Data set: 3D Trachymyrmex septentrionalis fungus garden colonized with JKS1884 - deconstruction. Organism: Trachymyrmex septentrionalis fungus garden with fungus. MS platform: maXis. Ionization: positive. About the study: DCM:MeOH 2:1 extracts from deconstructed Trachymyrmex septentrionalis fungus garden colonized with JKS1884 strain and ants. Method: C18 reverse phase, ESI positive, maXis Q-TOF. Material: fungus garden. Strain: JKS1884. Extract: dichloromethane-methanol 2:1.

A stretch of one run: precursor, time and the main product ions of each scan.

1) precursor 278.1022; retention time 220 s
m/z	rel. int.
105.072	10
111.009	5
111.048	6
119.074	6
123.044	7
132.043	6
135.119	10
136.033	6
136.063	9
149.028	8
164.035	15
165.020	100
166.015	6
166.051	38
167.054	7
176.038	11
177.044	13
178.052	73
185.061	6
190.052	6
192.064	8
204.029	12
222.039	40
232.097	31
232.169	23
233.098	10
233.179	10
257.068	6

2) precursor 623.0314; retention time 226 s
m/z	rel. int.
125.991	5
269.937	4
287.948	4
289.944	7
291.937	5
309.953	4
311.949	4
329.962	4
331.953	12
333.950	5
349.963	4
351.958	8
353.956	6
373.964	4
393.971	25
395.966	5
413.977	17
415.975	13
455.987	25
457.985	7
475.996	24
477.989	45
478.987	5
540.007	100
541.011	11
558.016	34
559.022	4
623.033	86

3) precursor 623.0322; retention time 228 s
m/z	rel. int.
245.935	4
269.938	5
287.948	5
289.944	6
290.927	6
291.940	5
329.956	4
331.953	14
333.954	3
349.964	4
351.960	8
353.955	5
373.964	5
393.971	26
395.963	3
413.976	16
415.971	14
455.988	20
457.984	8
475.994	24
477.989	43
478.982	5
494.003	4
540.006	100
541.010	11
558.016	34
559.019	4
623.033	90

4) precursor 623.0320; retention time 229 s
m/z	rel. int.
245.938	4
269.937	4
287.946	5
289.942	7
290.929	4
291.939	6
311.948	3
329.958	4
331.953	11
333.949	4
351.961	7
353.957	6
373.961	5
393.970	23
395.963	4
411.980	4
413.975	16
415.972	14
455.985	18
457.979	5
475.993	23
477.989	42
478.987	5
540.006	100
541.008	10
558.017	32
559.020	4
623.032	86

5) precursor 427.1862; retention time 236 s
m/z	rel. int.
103.058	2
135.116	1
145.102	2
159.111	1
165.026	2
166.055	6
178.050	46
179.052	6
181.089	1
185.100	1
192.066	15
193.123	2
196.074	1
218.044	2
220.075	2
232.102	2
234.111	100
235.117	9
236.054	2
266.080	30
267.085	6
268.086	2
269.182	2
278.102	3
279.092	1
287.079	1
287.192	2
357.121	1

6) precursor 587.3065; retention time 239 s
m/z	rel. int.
116.072	6
178.051	3
213.077	1
213.123	100
214.125	12
215.130	1
232.096	5
234.113	84
235.114	15
236.117	2
262.106	29
263.108	5
375.193	1

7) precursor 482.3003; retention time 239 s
m/z	rel. int.
119.057	5
122.105	5
123.118	5
147.076	5
161.118	9
162.130	8
178.161	7
193.010	5
202.161	15
234.114	5
254.116	8
319.154	6
369.162	5
375.204	20
376.208	8
379.207	8
393.225	10
400.232	5
404.215	7
425.058	5
433.246	100
434.251	12
435.250	9
438.280	6
451.257	70
452.259	30
453.262	7
482.298	51

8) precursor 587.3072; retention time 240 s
m/z	rel. int.
116.071	9
178.048	5
192.066	1
213.124	100
214.127	12
215.124	1
232.094	2
234.112	77
235.115	10
236.120	1
262.107	25
263.109	3
375.188	1

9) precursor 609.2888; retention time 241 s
m/z	rel. int.
99.047	9
120.081	9
138.052	10
145.051	6
149.056	6
161.019	8
161.129	9
179.076	7
192.079	7
207.102	7
213.159	11
235.062	8
249.119	7
250.155	12
259.165	8
301.061	6
302.097	11
303.047	10
318.160	9
368.148	7
369.180	10
375.069	7
415.187	28
512.233	25
513.236	9
607.301	8
607.366	7
609.288	100

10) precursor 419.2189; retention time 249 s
m/z	rel. int.
101.060	4
102.099	3
131.050	3
133.068	4
145.068	12
146.110	3
147.082	3
149.023	3
169.109	3
198.181	3
199.075	7
221.112	3
235.088	3
241.101	4
253.160	14
254.162	3
274.104	4
281.150	5
299.133	17
299.164	100
300.168	19
301.170	3
327.161	19
328.160	5
345.159	3
363.200	3
401.248	3
402.178	4

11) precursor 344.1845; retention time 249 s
m/z	rel. int.
100.114	6
109.061	7
145.012	8
145.067	64
146.064	13
147.079	13
172.092	8
173.089	6
173.134	10
176.065	6
184.080	7
199.074	11
209.132	8
211.073	7
212.090	6
227.116	5
229.105	6
235.148	7
238.134	14
239.142	6
251.138	6
253.158	29
254.166	9
259.085	5
269.092	6
281.157	16
299.165	100
300.161	14

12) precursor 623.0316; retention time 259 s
m/z	rel. int.
125.993	4
269.938	5
287.947	4
289.942	7
290.927	4
291.937	6
329.957	4
331.954	11
351.959	7
352.948	4
353.951	6
373.966	6
393.968	22
413.977	14
415.971	14
455.986	18
457.986	8
475.994	21
477.988	40
540.005	100
541.006	12
558.015	36
623.031	93

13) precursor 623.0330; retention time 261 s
m/z	rel. int.
269.936	4
287.947	5
289.943	8
291.936	4
292.921	3
309.949	4
329.958	4
331.955	9
333.947	4
351.958	9
353.957	5
373.961	5
391.974	4
393.969	24
395.967	5
413.976	16
415.971	13
455.987	20
457.982	8
475.994	22
477.990	36
478.981	4
540.006	100
541.011	11
558.017	32
559.023	4
623.032	81

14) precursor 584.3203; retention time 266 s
m/z	rel. int.
104.108	18
105.111	3
108.092	1
124.998	3
184.073	100
185.077	7
227.144	1
230.119	1
256.095	2
258.112	5
287.199	2
299.114	2
312.137	3
383.196	1
406.201	2
412.207	1
422.233	4
423.236	1
424.209	10
425.215	3
434.237	1
450.223	3
462.226	2
496.237	3
517.312	1
550.311	1
551.325	1
584.315	2

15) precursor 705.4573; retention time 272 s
m/z	rel. int.
135.117	11
203.110	15
217.092	10
253.195	10
271.215	13
289.210	29
299.162	11
299.198	27
309.242	18
313.180	15
314.182	15
317.219	11
331.186	39
332.194	28
335.221	14
345.169	57
349.203	12
352.206	11
353.170	67
359.173	9
367.154	40
373.204	11
374.191	19
375.156	12
375.214	100
376.213	37
377.232	36
644.020	10

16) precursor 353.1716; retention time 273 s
m/z	rel. int.
109.106	8
119.084	9
145.103	15
147.079	8
147.113	13
153.127	6
159.087	8
161.130	7
175.108	8
175.149	6
177.129	11
184.127	7
185.096	8
185.134	7
187.116	7
188.111	7
189.129	12
191.139	7
241.194	10
243.173	8
252.183	8
259.201	7
263.235	6
269.196	13
271.204	8
305.210	10
313.177	7
353.170	100

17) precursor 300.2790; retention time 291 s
m/z	rel. int.
123.119	8
135.098	4
140.146	31
141.144	5
144.086	3
145.049	6
147.123	3
154.125	3
161.132	3
173.166	3
185.134	4
187.145	3
190.033	4
221.155	4
229.131	4
231.048	3
235.167	5
244.117	3
255.209	4
263.737	4
270.111	3
275.206	5
275.245	3
280.251	5
281.254	4
298.230	4
298.274	100
298.348	4

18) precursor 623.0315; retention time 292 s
m/z	rel. int.
125.993	5
269.938	4
287.948	5
289.943	6
291.937	6
329.961	5
331.956	13
333.949	4
349.964	4
351.961	9
353.957	6
371.967	4
373.963	4
393.970	23
395.962	4
413.977	18
415.970	15
455.986	20
456.993	4
457.986	8
475.995	26
477.989	41
478.988	6
540.006	100
541.005	14
558.015	34
559.016	4
623.033	92

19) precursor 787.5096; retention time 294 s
m/z	rel. int.
121.102	7
149.133	5
161.135	4
172.100	6
177.129	3
191.142	5
200.128	12
214.144	21
252.160	5
254.173	6
255.207	5
266.175	19
273.221	11
274.225	4
278.172	5
283.204	4
291.233	4
299.201	6
301.215	16
302.221	5
348.252	100
349.257	24
350.261	8
376.248	21
377.249	4
391.206	6
394.256	8
416.240	5

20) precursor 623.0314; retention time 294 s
m/z	rel. int.
204.974	5
245.939	5
261.112	5
267.942	4
269.937	6
287.948	6
289.940	8
290.929	6
309.951	4
311.948	5
331.954	12
333.949	4
351.957	10
353.955	7
373.962	5
393.970	23
395.965	4
413.977	12
415.971	16
455.985	17
457.981	6
475.993	20
477.988	36
478.984	5
540.006	100
541.009	13
558.018	30
623.031	100

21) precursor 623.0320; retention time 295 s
m/z	rel. int.
261.109	6
269.936	4
287.948	6
289.941	5
290.928	4
291.938	4
329.959	4
331.954	10
333.949	5
351.958	10
353.955	4
354.941	4
393.970	21
413.974	14
415.970	14
416.952	4
455.986	21
457.983	8
475.993	22
477.988	39
478.990	6
540.005	96
541.004	11
558.016	30
602.028	4
623.030	100

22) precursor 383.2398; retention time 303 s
m/z	rel. int.
108.963	9
119.090	7
156.018	7
161.090	6
165.090	6
175.025	8
178.165	6
179.145	7
193.113	7
195.099	10
196.102	14
197.083	7
207.095	6
211.065	6
216.919	6
223.131	96
224.138	11
229.196	6
253.190	7
263.122	13
265.136	10
275.226	8
295.154	100
296.160	7
313.145	7
317.210	8
335.217	28
362.160	6

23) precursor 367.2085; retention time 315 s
m/z	rel. int.
109.030	2
109.102	2
119.088	2
135.076	2
138.129	2
154.119	2
161.091	2
170.115	5
192.112	1
195.094	3
202.105	2
205.120	2
207.099	100
208.103	12
209.102	2
220.108	2
221.114	11
224.099	1
224.128	8
242.133	3
247.080	1
249.106	1
267.119	1
279.122	3
292.222	2
317.208	2
333.203	8
334.201	3

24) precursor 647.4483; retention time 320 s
m/z	rel. int.
96.054	3
139.111	4
140.067	4
163.076	3
190.092	3
199.154	7
211.095	3
220.139	3
225.015	3
225.118	4
229.072	3
251.144	3
261.109	4
265.069	4
275.202	4
277.212	6
285.136	5
319.221	4
332.186	7
333.201	16
334.220	7
335.217	100
336.192	4
336.220	22
337.224	4
361.208	3
369.194	5
631.333	3

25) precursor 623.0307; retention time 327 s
m/z	rel. int.
179.050	4
269.937	4
287.945	5
289.943	4
309.950	3
311.949	4
329.953	4
331.951	10
333.951	4
351.960	9
352.944	4
353.954	6
373.968	4
393.971	20
395.969	5
413.978	16
415.974	13
416.958	3
455.986	15
457.984	7
475.995	23
477.991	31
478.986	6
540.006	100
541.009	11
558.015	28
559.013	3
623.034	87

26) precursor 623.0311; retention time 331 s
m/z	rel. int.
269.934	4
287.950	5
289.940	7
290.927	5
292.925	4
329.955	5
331.952	13
333.949	6
351.959	9
353.952	5
373.968	4
391.974	4
393.969	27
395.963	6
413.978	18
415.971	13
455.986	17
457.986	6
475.992	24
477.989	39
478.987	7
540.006	99
541.008	12
558.017	35
559.014	4
623.034	100

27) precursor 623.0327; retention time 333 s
m/z	rel. int.
204.972	4
287.946	5
289.940	5
290.928	5
291.939	5
311.946	4
329.962	4
331.954	11
333.951	5
351.960	12
352.943	5
353.956	8
373.961	4
393.970	24
395.967	5
413.976	18
415.973	14
455.989	24
457.982	9
475.994	23
477.987	41
478.988	6
540.006	100
541.007	11
558.016	35
559.020	5
623.032	94

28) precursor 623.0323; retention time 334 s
m/z	rel. int.
125.993	4
204.974	5
245.938	4
247.934	5
269.935	4
287.946	5
289.944	7
290.929	4
291.940	6
329.961	5
331.954	13
351.957	10
353.957	6
354.941	4
373.966	6
393.970	24
413.977	17
415.973	15
455.986	23
457.981	9
475.993	25
477.988	39
478.990	7
540.006	100
541.007	9
558.015	38
559.025	4
623.032	91

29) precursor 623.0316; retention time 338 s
m/z	rel. int.
125.992	4
204.974	5
269.935	5
287.951	4
289.946	6
290.929	4
291.938	4
329.954	6
331.951	11
333.951	4
351.958	9
352.949	4
373.964	5
393.970	23
395.967	4
413.978	15
415.971	15
416.958	4
455.985	21
457.982	7
475.997	26
477.989	45
478.984	6
540.007	94
541.009	12
558.017	34
559.024	5
623.032	100

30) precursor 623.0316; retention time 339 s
m/z	rel. int.
125.992	3
289.943	5
290.925	6
329.963	5
331.953	11
333.946	4
349.961	3
351.961	9
353.956	7
373.966	4
393.970	18
395.966	5
413.978	13
415.974	14
416.960	4
455.990	20
457.989	5
475.993	18
477.990	35
540.006	100
541.008	11
558.017	30
623.033	84

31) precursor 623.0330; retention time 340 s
m/z	rel. int.
269.934	5
287.949	5
289.942	10
290.927	6
329.958	3
331.954	12
333.950	4
349.962	4
351.961	9
353.954	6
373.963	4
393.970	24
413.976	13
415.970	17
455.985	23
457.981	8
475.992	28
477.989	37
478.983	4
540.006	100
541.011	14
558.018	32
559.018	4
623.032	98

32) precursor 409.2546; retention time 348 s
m/z	rel. int.
113.021	6
145.053	6
156.042	7
161.018	4
168.141	3
169.046	22
170.051	8
176.157	4
187.146	4
193.098	4
201.092	4
209.131	3
211.091	5
223.109	5
225.107	12
240.132	4
269.137	6
276.230	5
280.167	8
281.090	4
281.136	100
282.135	16
321.164	16
343.175	6
351.254	4
368.281	5
391.239	5
409.256	4

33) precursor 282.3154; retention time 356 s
m/z	rel. int.
97.105	2
114.131	2
115.133	5
145.063	1
145.088	1
156.174	12
157.184	3
158.182	1
159.114	1
163.079	3
170.189	2
171.188	1
181.126	1
182.107	1
183.074	1
200.116	1
202.112	1
212.234	1
241.076	1
255.105	1
263.239	2
264.231	1
266.184	1
266.807	1
280.296	4
282.314	100

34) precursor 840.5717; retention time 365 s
m/z	rel. int.
95.087	8
146.982	58
159.118	6
175.112	8
184.074	21
185.080	8
204.096	6
247.092	8
319.222	7
329.260	6
339.290	21
340.290	8
341.213	8
349.129	6
351.207	6
384.210	7
393.319	8
395.250	8
481.231	6
484.316	7
485.266	100
486.269	26
511.264	6
529.275	7
543.283	6
544.340	96
545.338	26
546.363	7

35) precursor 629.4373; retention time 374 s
m/z	rel. int.
206.129	1
207.099	10
219.138	1
247.130	15
248.132	3
315.158	1
317.207	100
318.212	22
319.219	3
335.218	7
336.219	1
337.225	1
351.181	3
352.186	1
369.196	1

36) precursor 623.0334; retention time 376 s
m/z	rel. int.
245.938	4
247.934	4
277.214	6
289.943	15
290.927	7
291.939	4
295.225	5
311.949	5
329.954	4
331.954	11
333.952	4
351.962	9
353.959	5
373.965	4
393.971	24
395.962	4
411.975	4
413.977	15
415.971	12
455.990	14
457.980	4
475.996	19
477.991	36
478.989	5
540.006	100
541.007	13
558.017	24
623.031	95

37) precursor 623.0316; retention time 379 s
m/z	rel. int.
125.992	4
269.934	5
274.933	5
283.018	5
287.946	6
289.944	8
290.935	4
291.940	7
309.950	4
329.955	4
331.955	10
332.934	4
333.949	7
351.961	8
353.954	6
373.966	7
393.970	23
395.971	4
413.976	14
415.972	13
455.987	20
457.984	5
475.993	21
477.990	38
540.005	100
541.011	11
558.016	29
623.031	93

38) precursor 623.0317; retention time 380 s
m/z	rel. int.
204.980	5
283.020	4
287.948	5
289.947	5
290.930	6
291.937	4
311.944	5
329.962	6
331.955	11
333.946	6
351.957	10
353.955	7
373.963	5
391.977	5
393.970	23
395.970	5
413.979	18
415.972	17
443.252	5
455.990	21
457.981	8
475.993	22
477.989	44
478.987	9
540.006	97
541.007	13
558.015	34
623.034	100

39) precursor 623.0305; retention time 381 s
m/z	rel. int.
211.143	5
287.945	5
289.945	6
290.927	5
291.939	7
321.239	24
322.244	9
324.226	6
329.953	4
331.952	12
333.951	6
351.958	8
353.955	5
391.967	4
393.968	16
411.980	6
413.974	14
415.968	12
455.988	16
457.980	6
475.992	23
477.990	33
478.988	5
540.005	92
541.012	12
558.013	29
559.017	6
623.031	100

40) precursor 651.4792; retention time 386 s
m/z	rel. int.
166.102	4
177.127	20
179.109	4
184.074	23
191.137	4
195.134	10
196.107	3
207.100	6
221.119	7
222.012	3
235.131	78
236.129	5
245.115	4
247.088	4
255.181	4
261.221	4
277.167	4
309.227	3
313.186	5
319.226	8
335.215	5
337.234	100
338.235	24
339.199	4
340.193	8
459.236	3
649.388	4
649.447	37

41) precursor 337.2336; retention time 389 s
m/z	rel. int.
107.089	2
109.105	2
121.104	1
140.109	1
184.134	1
207.099	100
208.103	12
209.102	1
261.221	3
278.247	7
279.250	1
296.256	18
297.264	2

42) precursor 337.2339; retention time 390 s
m/z	rel. int.
95.087	2
140.106	2
142.155	1
202.105	1
207.099	100
208.103	13
209.104	2
261.223	3
278.247	5
279.237	1
296.257	18
297.261	2

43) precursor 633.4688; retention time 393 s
m/z	rel. int.
145.047	1
161.133	1
170.029	1
175.112	1
177.089	1
186.101	1
207.097	12
208.097	1
208.133	1
209.118	1
221.123	1
229.081	1
279.232	1
319.156	1
319.223	100
320.225	15
321.228	2
335.201	1
337.236	3
338.240	1
341.208	4
353.196	1
369.194	1
371.210	3
372.221	1
405.210	1
495.320	1
631.431	2

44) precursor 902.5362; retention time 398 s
m/z	rel. int.
184.074	100
185.077	8
195.113	5
255.161	4
269.080	4
283.145	4
385.157	5
387.173	4
428.250	5
429.226	6
443.228	6
465.281	5
499.320	6
551.249	5
553.221	6
555.316	4
555.364	6
557.335	4
559.366	5
567.230	6
612.288	5
630.364	4
661.304	4
667.441	7
742.420	10
772.404	7
843.469	7
902.535	15

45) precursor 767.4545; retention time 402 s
m/z	rel. int.
184.070	17
207.098	34
209.118	16
221.109	19
253.105	35
263.126	45
333.205	37
335.144	27
389.230	32
391.206	18
435.231	20
445.253	62
447.234	86
448.240	43
461.252	100
462.250	22
473.251	18
519.259	25
571.362	17
573.346	38
574.343	32
587.352	27
588.357	20
605.363	19
607.344	51
608.343	33
621.361	19
767.457	71

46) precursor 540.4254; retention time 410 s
m/z	rel. int.
102.094	9
107.051	2
109.103	2
121.068	2
123.118	21
135.117	2
143.086	2
166.162	2
184.074	2
197.134	2
222.117	2
239.235	2
249.110	2
270.319	2
283.261	51
284.266	8
300.295	4
340.320	100
341.323	18
342.324	3
366.341	4
368.349	2
481.303	3
482.289	2
499.112	2
499.335	2
537.610	6
538.610	2

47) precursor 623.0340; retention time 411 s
m/z	rel. int.
125.993	5
147.118	4
168.003	4
173.129	4
204.974	4
257.226	4
284.331	5
287.949	5
289.939	5
291.938	6
329.963	4
331.954	10
349.961	5
351.957	11
353.952	8
393.970	22
395.964	6
413.975	12
415.972	18
455.986	18
457.985	5
475.993	15
477.989	36
478.999	4
540.005	100
541.010	12
558.015	25
623.031	77

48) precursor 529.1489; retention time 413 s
m/z	rel. int.
371.091	3
385.068	3
386.073	4
395.093	2
397.105	5
411.080	2
412.090	3
413.102	39
414.103	10
415.116	4
423.087	7
429.099	4
439.116	12
440.117	3
441.095	20
442.100	7
443.103	2
456.117	2
457.127	87
458.130	27
459.132	4
467.113	12
468.117	4
483.106	7
485.122	100
486.126	31
487.125	5
529.149	85

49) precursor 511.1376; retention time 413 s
m/z	rel. int.
95.089	3
105.071	2
109.100	2
125.020	2
135.119	4
157.059	2
175.149	2
179.135	2
181.119	2
189.131	3
264.163	2
396.072	4
410.069	2
411.284	2
422.078	7
422.999	4
423.088	100
424.086	28
425.103	7
465.093	7
467.111	87
467.307	2
468.116	33
469.121	6
508.581	21
509.279	4
509.594	9
511.135	21

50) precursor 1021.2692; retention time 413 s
m/z	rel. int.
423.090	1
465.094	1
467.113	20
468.115	8
469.120	1
509.118	14
510.127	5
511.139	100
512.143	27
513.148	6
529.150	1
530.156	1

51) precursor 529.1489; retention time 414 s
m/z	rel. int.
371.090	3
385.064	3
386.081	2
395.088	2
397.108	5
412.096	4
413.102	42
414.105	11
415.114	6
423.085	5
424.091	2
429.130	2
439.116	10
440.122	3
441.097	17
442.099	6
443.109	1
456.114	2
457.127	95
458.131	31
459.134	5
467.112	13
468.118	4
483.109	2
485.122	100
486.125	31
487.129	7
529.146	63
